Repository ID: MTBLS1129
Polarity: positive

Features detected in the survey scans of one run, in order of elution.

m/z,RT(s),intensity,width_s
818.415,157,5.6e3,2
663.798,157,4.8e3,2
834.079,157,4.8e3,2
443.200,157,4.7e3,1
605.326,157,5.3e3,2
392.185,157,4.9e3,2
701.930,157,4.6e3,2
702.079,157,4.4e3,1
442.592,157,1.2e4,1
745.417,157,7.8e3,2
456.646,158,1.0e4,2
570.559,158,7.4e3,2
570.807,158,6.6e3,2
574.497,158,6.2e3,2
574.294,158,4.4e3,2
456.846,158,1.2e4,2
457.047,158,8.3e3,2
343.234,158,5.7e3,2
677.927,158,5.2e3,2
646.773,158,4.7e3,2
574.695,158,4.4e3,3
677.494,158,1.0e4,2
677.641,158,1.0e4,2
677.784,158,9.1e3,2
790.249,158,8.9e3,2
677.354,158,8.6e3,2
507.937,158,7.5e3,3
592.935,158,7.4e3,2
593.063,158,7.1e3,2
790.077,158,7.0e3,2
592.812,158,5.4e3,1
593.188,158,5.0e3,2
565.928,158,4.9e3,2
734.349,158,4.9e3,2
609.320,158,4.8e3,2
646.629,158,4.7e3,2
646.483,158,4.6e3,2
502.220,158,4.6e3,2
529.585,159,8.8e3,2
494.773,159,7.9e3,3
190.089,159,1.1e4,2
366.901,159,6.3e3,2
273.951,159,6.8e3,3
495.265,159,6.7e3,2
391.950,159,6.0e3,2
118.064,159,5.7e3,5
392.197,159,5.4e3,2
325.207,159,5.3e3,2
388.253,160,2.9e4,2
371.227,160,1.7e4,2
593.910,160,1.4e4,2
594.108,160,1.1e4,2
458.254,160,8.2e3,3
742.128,160,5.4e3,2
742.389,160,4.8e3,2
440.247,160,4.5e3,2
594.311,160,9.5e3,2
593.704,160,8.0e3,2
218.974,160,4.4e3,24
706.086,160,5.4e3,3
368.698,160,5.2e3,2
494.020,160,4.5e3,2
706.370,160,4.5e3,2
706.235,161,5.3e3,2
699.604,161,5.2e3,2
494.270,161,4.9e3,3
667.094,161,4.8e3,1
414.741,161,1.0e4,3
272.186,161,1.5e4,2
417.449,161,1.1e4,2
377.144,161,5.6e3,2
409.217,161,5.0e3,2
577.350,161,4.6e3,2
336.193,161,4.4e3,2
617.361,161,3.0e4,2
147.091,161,1.3e4,4
605.313,161,8.9e3,3
417.703,161,8.7e3,2
556.264,161,7.6e3,3
328.160,161,6.9e3,1
815.419,161,5.3e3,2
557.085,161,5.0e3,2
830.403,162,7.8e3,3
766.361,162,2.6e4,2
541.281,162,1.0e4,2
630.098,162,1.0e4,2
506.626,162,9.7e3,3
793.380,162,8.7e3,2
830.201,162,8.4e3,2
630.302,162,8.2e3,2
506.957,162,8.0e3,3
830.599,162,7.7e3,3
330.202,162,6.0e3,1
630.503,162,5.6e3,2
774.356,162,5.3e3,2
957.456,162,5.1e3,2
948.965,162,3.4e4,2
766.562,162,3.1e4,2
947.961,162,2.4e4,2
766.761,162,2.1e4,3
766.960,162,1.4e4,2
957.949,162,1.4e4,2
787.368,162,1.4e4,2
766.166,162,1.2e4,2
957.699,162,1.2e4,2
787.116,162,9.3e3,2
393.758,162,8.6e3,2
793.185,162,8.5e3,2
774.150,162,7.3e3,2
441.234,162,7.0e3,3
793.587,162,7.0e3,3
958.448,162,6.6e3,2
763.567,162,6.4e3,2
638.804,162,6.1e3,2
792.980,162,5.8e3,3
953.953,162,5.6e3,2
629.900,162,5.3e3,2
493.786,162,5.2e3,2
953.704,162,4.8e3,2
830.799,162,4.7e3,2
915.198,162,4.6e3,2
967.437,162,4.5e3,2
638.974,163,7.0e3,3
763.363,163,6.0e3,2
755.567,163,4.4e3,3
749.373,163,1.3e4,2
583.496,163,7.7e3,3
486.421,163,6.5e3,2
773.949,163,5.1e3,2
584.101,163,4.9e3,2
583.701,163,1.2e4,2
749.122,163,9.1e3,2
583.901,163,8.8e3,2
640.328,163,6.4e3,3
511.759,163,6.2e3,2
231.904,163,5.1e3,3
729.371,163,5.0e3,1
512.007,163,4.4e3,2
486.588,164,1.0e4,3
578.805,164,6.3e3,2
357.187,164,6.2e3,2
457.785,164,5.4e3,2
504.585,164,5.2e3,4
736.163,164,4.4e3,2
491.932,164,1.5e4,2
394.874,164,6.2e3,2
320.721,164,6.1e3,2
737.390,164,5.6e3,2
622.800,164,5.1e3,2
506.271,164,7.7e3,3
353.875,164,4.6e3,2
637.317,165,2.0e4,2
487.722,165,7.8e3,2
487.976,165,7.4e3,2
413.885,165,6.2e3,2
649.960,165,5.6e3,2
538.782,165,2.6e4,2
400.585,165,1.4e4,2
478.988,165,1.1e4,2
437.236,165,3.4e4,2
538.533,165,2.3e4,2
300.199,165,1.1e4,3
431.027,165,9.4e3,2
272.933,165,8.2e3,28
539.281,165,7.0e3,2
431.436,165,5.8e3,3
717.698,165,5.2e3,2
599.389,166,2.7e4,2
415.248,166,8.5e3,3
724.010,166,6.2e3,3
525.868,166,1.5e4,2
526.066,166,1.2e4,2
343.129,166,9.1e3,2
526.272,166,9.0e3,2
656.827,166,7.9e3,2
731.343,166,5.0e3,3
525.664,166,1.1e4,2
507.936,166,1.0e4,2
657.077,166,8.2e3,2
257.975,166,5.2e3,5
397.227,167,2.4e4,3
456.238,167,7.3e3,3
544.627,167,6.5e3,2
456.486,167,6.3e3,2
492.651,167,5.7e3,2
492.851,167,4.8e3,2
248.223,167,1.5e4,2
492.450,167,4.9e3,2
663.883,167,2.0e4,2
443.592,167,1.3e4,2
455.576,167,9.8e3,2
449.847,167,4.8e3,2
561.801,167,4.8e3,2
449.646,167,4.3e3,2
481.495,167,9.0e3,2
420.763,167,5.4e3,3
245.135,168,4.8e3,3
443.601,168,1.3e4,2
250.605,168,1.2e4,2
447.599,168,1.1e4,3
